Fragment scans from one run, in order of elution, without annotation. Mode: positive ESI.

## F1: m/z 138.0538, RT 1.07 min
78.0307,5 | 80.0587,7 | 96.0476,5 | 97.0652,6 | 107.0104,5 | 109.1046,8 | 110.0493,4 | 111.0427,11 | 115.0247,5 | 126.0393,5
138.0550,100

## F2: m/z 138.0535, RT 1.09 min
117.0373,7 | 120.0501,8 | 122.0401,11 | 128.0162,7 | 132.0360,9 | 138.0527,100

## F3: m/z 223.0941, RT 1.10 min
87.0520,4 | 109.0618,4 | 112.0349,5 | 129.1009,4 | 143.1065,4 | 159.0181,5 | 162.0581,4 | 163.0750,4 | 169.0406,5 | 169.0583,4
177.0072,8 | 180.9494,4 | 181.0914,4 | 181.9231,4 | 197.1196,4 | 205.0657,5 | 219.0517,4 | 223.0924,100

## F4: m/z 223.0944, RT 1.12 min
79.0573,5 | 95.0854,4 | 122.0646,4 | 134.0934,6 | 136.0705,4 | 136.9297,4 | 141.0550,6 | 160.9563,4 | 161.1100,5 | 178.0945,5
183.0538,6 | 187.0913,5 | 189.0424,4 | 191.0706,5 | 195.0056,7 | 205.0408,4 | 211.0561,7 | 223.0960,100

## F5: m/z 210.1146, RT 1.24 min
105.0311,7 | 107.0476,11 | 136.9524,6 | 151.0735,6 | 166.1394,13 | 167.9739,8 | 174.0805,6 | 181.0768,5 | 185.9612,7 | 191.1121,10
192.0425,8 | 210.1110,100

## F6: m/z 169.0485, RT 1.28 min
98.0350,4 | 109.0240,10 | 119.0021,5 | 123.0372,6 | 123.0822,5 | 123.9740,4 | 126.0292,7 | 141.0549,29 | 143.0334,6 | 151.0564,5
151.0760,7 | 154.0267,4 | 167.0468,4 | 167.0690,3 | 169.0482,100

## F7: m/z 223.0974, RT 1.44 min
97.0279,3 | 117.0749,3 | 132.0578,2 | 144.0524,3 | 145.0606,3 | 147.0829,3 | 177.0910,4 | 177.1131,2 | 178.1053,6 | 181.0653,3
190.0603,3 | 205.1057,4 | 208.0338,3 | 211.0613,3 | 221.0762,3 | 223.0939,100

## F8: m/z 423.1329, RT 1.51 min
109.0257,9 | 123.0410,25 | 137.0595,20 | 139.0379,60 | 140.0437,12 | 165.0555,12 | 223.0957,46 | 225.0703,10 | 225.1121,11 | 230.9574,8
235.0950,9 | 243.0248,9 | 271.0035,10 | 291.0862,100 | 292.0926,27 | 299.0971,10 | 389.1382,10 | 421.1793,11

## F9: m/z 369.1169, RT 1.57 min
137.0608,9 | 167.0735,16 | 181.0155,10 | 182.0107,9 | 190.0529,9 | 192.9988,7 | 259.1046,7 | 275.0814,9 | 279.0206,7 | 283.0606,9
291.0989,7 | 295.2206,8 | 313.1125,6 | 326.0943,8 | 343.1753,10 | 349.2196,11 | 357.0515,7 | 369.1196,100

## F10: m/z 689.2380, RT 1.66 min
125.0581,17 | 163.0985,10 | 185.0829,22 | 219.0488,8 | 221.0646,9 | 250.1309,10 | 315.0701,8 | 339.1460,8 | 341.1154,13 | 344.1163,11
344.1778,11 | 366.1219,9 | 369.1160,100 | 373.1267,14 | 407.1243,8 | 442.4392,10 | 445.0363,12 | 474.1978,8

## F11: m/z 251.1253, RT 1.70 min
86.0968,5 | 115.0381,5 | 122.0365,8 | 145.0773,7 | 148.1118,9 | 163.1473,5 | 186.1221,7 | 189.0903,6 | 191.0051,5 | 205.0841,5
206.1194,5 | 211.0988,6 | 214.0723,7 | 223.1723,8 | 227.0591,5 | 232.0988,6 | 243.0118,7 | 251.1249,100

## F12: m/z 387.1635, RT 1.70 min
113.0733,8 | 150.0933,8 | 154.9551,7 | 155.0385,8 | 175.0359,8 | 188.9971,9 | 232.1525,8 | 236.1346,9 | 242.0781,9 | 250.1581,7
253.0883,7 | 286.0228,7 | 297.0325,7 | 327.1662,8 | 340.1703,7 | 385.0800,10 | 385.1572,9 | 387.1620,100

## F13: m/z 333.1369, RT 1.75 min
118.0411,5 | 123.0386,6 | 137.0588,92 | 138.0618,20 | 145.0788,6 | 163.0721,7 | 165.0700,5 | 167.0692,100 | 168.0787,10 | 175.0738,5
181.0616,9 | 183.0762,7 | 185.0804,9 | 197.0989,6 | 200.0807,5 | 252.1725,7 | 271.1192,5 | 303.1310,13

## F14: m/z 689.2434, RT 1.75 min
153.1332,5 | 185.0771,12 | 235.0473,9 | 302.0581,6 | 309.1263,6 | 310.1365,6 | 343.1115,6 | 349.1115,6 | 367.0984,11 | 368.2181,6
369.1150,100 | 370.1225,21 | 371.1199,8 | 373.1253,31 | 403.1185,8 | 459.1838,5 | 528.6654,6 | 602.6042,6

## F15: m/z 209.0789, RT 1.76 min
95.0482,6 | 99.0431,7 | 125.9874,8 | 127.0772,6 | 135.0764,9 | 151.1003,8 | 157.1062,6 | 163.1049,8 | 169.1239,6 | 183.2202,13
187.0409,10 | 188.1032,6 | 190.0530,7 | 190.0824,7 | 191.1407,6 | 193.1212,6 | 200.1031,11 | 209.0763,100

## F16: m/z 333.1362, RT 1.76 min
137.0592,85 | 138.0644,8 | 167.0711,100 | 168.0687,10 | 170.0739,6 | 183.0845,7 | 185.0794,13 | 187.0740,6 | 196.0598,7 | 227.0699,11
243.1007,8 | 257.0790,7 | 269.1055,6 | 288.0957,6 | 301.1186,8 | 316.6590,6 | 331.1287,8 | 331.2198,7

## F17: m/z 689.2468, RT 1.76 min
127.0944,7 | 145.0255,6 | 172.9472,7 | 185.0825,10 | 201.0452,10 | 278.0779,7 | 309.0320,7 | 333.2331,10 | 336.2257,6 | 343.1189,10
354.0976,7 | 369.1155,100 | 370.1170,35 | 373.1215,28 | 387.1648,12 | 397.1151,9 | 428.7860,7 | 442.1613,7

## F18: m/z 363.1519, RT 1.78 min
95.0483,10 | 107.0843,9 | 123.0406,11 | 137.0588,11 | 151.0368,10 | 153.0568,36 | 167.0699,100 | 168.0729,24 | 171.0994,10 | 177.0712,11
181.0500,39 | 183.0612,10 | 185.0811,58 | 196.0335,9 | 213.0857,10 | 225.0425,10 | 246.1120,10 | 361.1314,19

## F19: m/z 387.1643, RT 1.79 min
86.1056,7 | 97.0273,6 | 137.0584,6 | 138.0529,6 | 189.1120,7 | 203.0583,11 | 204.0773,6 | 211.0509,6 | 236.1385,9 | 251.0272,6
252.0242,6 | 293.0759,8 | 327.2219,7 | 385.1010,8 | 385.1744,7 | 385.2314,11 | 385.2820,10 | 387.1612,100

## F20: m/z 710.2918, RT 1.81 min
167.0679,6 | 185.0573,9 | 185.0815,100 | 186.0851,14 | 212.0577,4 | 261.0651,4 | 347.1325,16 | 348.1366,10 | 357.1452,4 | 366.1015,8
367.1011,5 | 369.1164,51 | 439.0659,5 | 644.2319,4

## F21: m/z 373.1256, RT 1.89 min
157.0906,8 | 179.0661,8 | 196.0553,9 | 207.0616,12 | 234.0685,15 | 235.9962,7 | 240.1306,17 | 259.0853,12 | 267.0471,8 | 267.0944,7
277.0784,9 | 306.1237,7 | 355.9418,8 | 356.2260,9 | 357.2123,18 | 365.1595,9 | 371.1146,8 | 373.1236,100

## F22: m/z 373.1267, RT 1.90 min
151.0397,13 | 173.0548,11 | 185.0774,11 | 197.0477,11 | 205.0508,9 | 213.1088,10 | 215.0714,10 | 219.0206,9 | 226.1397,11 | 245.1230,14
261.3134,12 | 277.1139,12 | 288.9774,12 | 313.8589,10 | 323.0526,9 | 332.1895,9 | 355.2042,11 | 373.1260,100

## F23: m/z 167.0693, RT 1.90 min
81.0687,7 | 84.9445,4 | 84.9618,11 | 95.0723,6 | 102.9679,4 | 103.0745,6 | 104.0809,6 | 109.0542,5 | 125.9870,9 | 137.0278,6
141.0616,5 | 143.9961,5 | 144.0437,6 | 149.0892,8 | 149.1191,14 | 152.0524,7 | 154.0387,5 | 167.0718,100

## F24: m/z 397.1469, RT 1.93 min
137.0813,6 | 155.0895,7 | 161.0630,6 | 167.0715,26 | 209.0798,16 | 219.0667,5 | 228.9124,8 | 234.0851,10 | 235.0925,7 | 268.0675,5
285.1097,7 | 333.1342,8 | 345.6591,5 | 346.0509,5 | 351.1348,13 | 395.1312,23 | 395.2318,5 | 397.1490,100

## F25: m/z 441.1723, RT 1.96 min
127.0409,7 | 139.0594,4 | 153.0582,6 | 167.0714,9 | 179.1005,4 | 213.1202,4 | 215.1308,10 | 229.0734,4 | 249.0137,4 | 249.1234,6
251.1180,11 | 263.0962,4 | 283.1553,5 | 283.2304,4 | 315.1020,4 | 438.1702,4 | 439.1914,5 | 441.1726,100

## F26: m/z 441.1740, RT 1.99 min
86.0939,1 | 102.0534,1 | 123.1175,1 | 124.0366,1 | 155.0466,1 | 179.1103,1 | 215.1220,4 | 216.1642,1 | 220.1330,1 | 251.1280,12
251.1612,1 | 252.1228,1 | 279.1204,1 | 373.1053,1 | 422.1103,1 | 438.1507,2 | 438.6588,2 | 441.1723,100

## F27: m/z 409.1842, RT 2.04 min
123.0397,6 | 125.0592,7 | 163.1093,6 | 185.0891,8 | 222.7733,9 | 225.0643,6 | 227.1170,6 | 229.0734,7 | 237.0668,7 | 250.0051,8
250.0768,7 | 313.2310,7 | 324.2009,7 | 333.1302,7 | 333.6729,10 | 349.1060,6 | 390.9519,6 | 409.1810,100

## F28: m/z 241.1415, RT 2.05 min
84.0826,7 | 99.0413,7 | 121.0620,6 | 123.0425,6 | 135.0472,5 | 135.0935,5 | 139.0398,5 | 161.0803,7 | 181.0858,5 | 191.1230,6
195.0288,5 | 198.1342,6 | 212.1068,5 | 219.0473,5 | 221.0634,8 | 223.1332,10 | 239.1365,8 | 241.1426,100

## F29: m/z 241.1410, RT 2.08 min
84.0430,7 | 122.9754,5 | 126.0547,9 | 152.0549,6 | 158.1009,6 | 163.9745,8 | 164.0466,5 | 178.0493,7 | 189.0909,6 | 196.0681,9
197.1313,8 | 211.1302,6 | 217.0509,7 | 221.0658,11 | 223.0977,6 | 224.1314,7 | 225.9824,6 | 241.1418,100

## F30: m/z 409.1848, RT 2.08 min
97.0619,5 | 127.0382,4 | 149.0901,4 | 164.0615,5 | 184.0648,4 | 184.0825,4 | 207.0835,5 | 213.1017,5 | 223.0914,12 | 243.0551,8
311.1613,4 | 324.1958,4 | 332.1310,4 | 357.0971,4 | 379.1000,4 | 390.1353,6 | 407.1226,5 | 409.1837,100

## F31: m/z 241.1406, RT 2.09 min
115.0514,9 | 126.0542,24 | 127.0521,9 | 132.1045,8 | 135.0829,19 | 139.0313,10 | 145.0888,17 | 146.0628,11 | 147.9861,14 | 171.0749,10
174.9722,11 | 179.0327,9 | 181.1241,8 | 183.1008,8 | 201.8586,8 | 223.1087,22 | 228.8391,8 | 241.1434,100

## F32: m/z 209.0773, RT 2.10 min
83.0482,5 | 125.0347,4 | 133.0947,4 | 134.1050,5 | 138.0320,6 | 138.0585,4 | 141.0401,4 | 146.0954,4 | 148.0099,4 | 164.1029,8
166.0938,6 | 177.0551,5 | 177.1057,5 | 178.0598,4 | 191.1156,6 | 199.0622,9 | 200.0882,6 | 209.0788,100

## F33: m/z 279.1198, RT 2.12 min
83.0483,7 | 101.0627,8 | 108.0475,9 | 112.0836,8 | 147.1213,7 | 178.0505,6 | 184.0621,6 | 189.0383,7 | 216.0775,8 | 228.1246,6
230.1377,7 | 237.0294,6 | 238.0207,6 | 249.1202,7 | 255.0205,8 | 273.0236,8 | 273.1196,8 | 279.1165,100

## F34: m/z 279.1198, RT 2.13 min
91.0544,6 | 121.0315,5 | 126.0997,5 | 132.0776,7 | 146.0591,6 | 146.0973,5 | 147.0798,6 | 172.0320,4 | 181.0875,5 | 189.0405,5
232.1190,5 | 235.1161,7 | 237.0082,5 | 243.1161,6 | 254.0001,5 | 260.1401,6 | 262.1483,6 | 279.1213,100

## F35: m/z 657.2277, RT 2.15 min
131.0823,7 | 156.0125,50 | 160.1120,8 | 177.0924,7 | 189.1253,11 | 193.9598,8 | 227.0932,11 | 229.0473,9 | 267.1191,7 | 269.1340,8
270.0666,9 | 271.0297,100 | 272.0344,31 | 273.0289,15 | 399.1505,9 | 409.1018,7 | 504.8192,10 | 640.1498,8

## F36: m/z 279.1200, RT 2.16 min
98.9728,2 | 146.9775,2 | 153.0943,2 | 161.0558,2 | 166.0945,2 | 177.0024,2 | 196.0337,2 | 204.0744,3 | 207.0582,3 | 214.0438,3
224.1346,2 | 234.1137,2 | 242.1504,2 | 243.1261,4 | 257.1727,2 | 261.1378,2 | 273.1163,2 | 279.1213,100

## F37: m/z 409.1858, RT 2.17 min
124.0367,15 | 125.0366,4 | 141.0570,10 | 157.0959,3 | 165.0546,4 | 169.0494,4 | 208.0827,4 | 211.0928,6 | 221.0573,5 | 225.0688,4
227.0903,4 | 248.1018,4 | 268.0823,22 | 269.0896,5 | 290.1022,4 | 391.1129,4 | 407.1815,4 | 409.1845,100

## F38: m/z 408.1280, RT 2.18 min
109.0301,22 | 123.0417,14 | 124.0401,20 | 125.0439,17 | 132.1061,10 | 141.0555,30 | 151.0390,11 | 153.0871,9 | 250.0718,25 | 264.1195,9
268.0805,68 | 269.0835,27 | 269.1241,10 | 280.1256,9 | 318.1646,8 | 371.2121,12 | 389.1850,12 | 408.1316,100

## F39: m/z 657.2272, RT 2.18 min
116.0248,13 | 121.0372,9 | 156.0125,23 | 158.0139,10 | 195.1166,9 | 271.0292,100 | 272.0432,29 | 273.0305,13 | 279.1186,14 | 320.1212,9
327.1734,11 | 341.0673,8 | 385.1145,10 | 385.2183,13 | 394.1639,10 | 399.1979,11 | 409.1795,9 | 596.5458,9

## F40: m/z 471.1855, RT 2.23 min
115.0088,4 | 140.0476,5 | 173.0692,4 | 182.1011,6 | 197.0809,4 | 225.0720,5 | 232.0698,5 | 234.0835,7 | 243.0887,5 | 259.0761,5
270.1583,5 | 277.0981,5 | 322.1785,4 | 396.1499,5 | 441.1804,6 | 468.2504,9 | 469.1703,26 | 471.1859,100

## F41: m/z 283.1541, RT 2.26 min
111.0827,4 | 121.0640,4 | 121.0986,3 | 153.0231,3 | 155.1039,3 | 162.1265,3 | 167.0674,3 | 167.0841,4 | 168.0828,4 | 185.0920,4
211.0916,4 | 240.0582,3 | 249.1168,4 | 265.0565,3 | 265.1394,4 | 267.1415,5 | 281.1361,13 | 283.1498,100

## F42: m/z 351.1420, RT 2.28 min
134.0555,8 | 135.0814,10 | 166.0396,7 | 177.0305,8 | 177.0824,7 | 187.1177,11 | 225.1021,14 | 227.0612,10 | 250.0883,8 | 253.0857,14
285.1101,8 | 290.1031,9 | 315.1131,7 | 315.1414,9 | 321.6655,10 | 349.0681,8 | 349.1898,10 | 351.1421,100

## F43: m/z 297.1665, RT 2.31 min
109.0296,4 | 119.0488,4 | 177.0547,5 | 201.0084,4 | 215.1059,5 | 217.0460,4 | 219.1261,4 | 220.2183,4 | 234.1482,5 | 234.9832,6
235.0899,5 | 236.0688,4 | 238.1301,4 | 255.0685,4 | 258.1766,5 | 274.1137,6 | 295.0963,6 | 297.1676,100

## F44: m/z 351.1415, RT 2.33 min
87.0535,4 | 93.0428,5 | 125.0606,4 | 130.0359,4 | 138.0524,4 | 151.0903,4 | 156.9811,5 | 158.0972,5 | 177.0719,4 | 205.0420,6
227.0741,5 | 251.0992,5 | 255.1039,4 | 259.1393,4 | 271.9290,4 | 296.1676,5 | 334.3068,4 | 351.1424,100

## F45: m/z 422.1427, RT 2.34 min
86.0985,5 | 113.0706,5 | 124.0405,11 | 137.0578,75 | 138.0645,8 | 151.0389,9 | 191.0651,5 | 197.0795,7 | 220.1071,5 | 226.1510,6
250.0675,5 | 252.0908,7 | 261.0986,5 | 268.0810,100 | 269.0911,13 | 293.0154,5 | 387.1909,6 | 404.1276,14

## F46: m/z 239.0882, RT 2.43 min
81.0680,7 | 84.0815,4 | 97.0263,6 | 97.0651,4 | 127.1084,4 | 137.0475,5 | 175.0739,5 | 181.1262,5 | 183.0664,6 | 192.0347,4
194.1630,6 | 195.1409,4 | 203.1133,5 | 208.9999,4 | 221.1466,8 | 222.1599,37 | 223.1249,7 | 239.0881,100

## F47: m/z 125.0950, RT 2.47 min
79.0527,15 | 81.0697,21 | 84.9598,6 | 93.0418,8 | 97.0048,5 | 97.0984,20 | 107.0904,10 | 115.9419,7 | 121.0615,8 | 125.0947,100

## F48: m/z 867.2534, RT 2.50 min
156.0103,50 | 249.1159,21 | 267.1270,10 | 285.0219,100 | 286.0216,18 | 287.0175,36

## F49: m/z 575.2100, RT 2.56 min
137.0564,10 | 167.0692,8 | 173.0567,9 | 181.0451,21 | 182.0493,10 | 194.0830,8 | 221.0945,8 | 237.0212,7 | 307.1506,10 | 321.1246,7
339.1219,8 | 371.1242,7 | 389.1180,7 | 491.1866,9 | 527.1501,7 | 572.2083,13 | 572.3342,8 | 575.2143,100

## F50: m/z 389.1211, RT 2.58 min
116.0652,19 | 124.0412,11 | 167.0687,13 | 177.0123,13 | 177.0730,11 | 192.0415,25 | 195.0632,12 | 219.1032,13 | 239.1683,11 | 250.1202,11
252.0423,16 | 259.0785,14 | 305.1554,13 | 353.1090,11 | 354.1212,11 | 387.1668,16 | 387.2034,12 | 389.1230,100

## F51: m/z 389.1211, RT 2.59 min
169.0844,7 | 174.0624,7 | 178.0721,10 | 179.0667,9 | 189.0908,16 | 192.0407,11 | 219.1094,10 | 226.9945,7 | 237.0699,7 | 258.1649,7
259.0099,8 | 284.0992,8 | 298.1298,8 | 303.1040,7 | 325.1322,8 | 370.1700,12 | 379.1321,11 | 389.1189,100

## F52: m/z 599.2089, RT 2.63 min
163.0662,8 | 200.1803,9 | 205.0464,29 | 206.0506,13 | 214.0970,10 | 219.0735,9 | 251.0965,11 | 265.1349,8 | 283.1460,10 | 295.1490,9
327.0946,9 | 337.1043,9 | 351.1788,9 | 355.0961,15 | 359.0954,16 | 378.9804,8 | 397.1033,8 | 599.2086,100

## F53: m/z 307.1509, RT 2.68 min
99.0420,5 | 124.9912,4 | 127.0378,17 | 131.0895,4 | 135.1099,3 | 137.0598,5 | 139.0619,4 | 145.0544,5 | 171.0645,3 | 188.1497,4
189.0701,4 | 200.0747,5 | 222.1428,3 | 231.1416,4 | 233.1159,4 | 289.1372,8 | 305.1447,8 | 307.1529,100

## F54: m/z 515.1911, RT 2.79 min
137.0607,10 | 149.0612,34 | 151.0388,23 | 177.0546,52 | 265.0775,9 | 267.1548,100 | 268.1606,46 | 269.1317,12 | 269.1631,9 | 271.1007,17
272.1063,10 | 273.1128,27 | 299.0855,12 | 301.1090,22 | 315.1137,11 | 319.1180,12 | 513.2490,10 | 515.1885,97

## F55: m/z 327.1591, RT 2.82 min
131.0492,13 | 133.0631,33 | 135.0797,20 | 137.0578,100 | 138.0628,8 | 145.0636,11 | 151.0766,13 | 157.0637,6 | 163.0752,52 | 164.0774,6
171.0807,5 | 263.1082,12 | 282.0944,8 | 295.1352,32 | 296.1348,14 | 325.1573,13 | 325.2007,22 | 327.1605,56

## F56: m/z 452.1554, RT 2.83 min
124.0373,5 | 153.0558,16 | 154.0620,10 | 185.0810,100 | 186.0844,12 | 268.0826,31 | 452.1546,58

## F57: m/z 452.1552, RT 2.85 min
153.0551,23 | 154.0612,8 | 185.0816,100 | 186.0861,13 | 250.0709,9 | 268.0803,27 | 452.1577,32

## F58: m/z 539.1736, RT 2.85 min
175.0781,5 | 181.0499,8 | 209.0928,5 | 239.0861,4 | 265.1460,3 | 307.1610,4 | 329.0799,11 | 345.0972,4 | 345.1690,4 | 425.1960,4
444.1496,4 | 451.0918,4 | 473.1982,4 | 477.1789,6 | 479.1596,4 | 537.2546,6 | 537.2838,4 | 539.1757,100

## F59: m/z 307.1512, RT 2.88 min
97.0656,2 | 109.1066,2 | 123.0788,2 | 145.0487,3 | 150.0596,3 | 155.0676,3 | 165.1306,2 | 167.0944,2 | 169.0368,3 | 169.0552,2
173.1256,2 | 212.0995,2 | 213.1079,2 | 217.1072,3 | 235.1235,3 | 291.1562,3 | 305.1358,12 | 307.1520,100

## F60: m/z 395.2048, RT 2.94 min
154.0987,2 | 159.1019,2 | 167.0699,40 | 168.0756,3 | 172.1133,2 | 181.0867,2 | 185.1137,2 | 211.0903,2 | 281.1972,2 | 289.0706,2
329.1070,2 | 343.0789,2 | 352.2011,2 | 393.1385,2 | 393.1935,6 | 393.2212,5 | 393.6761,3 | 395.2046,100
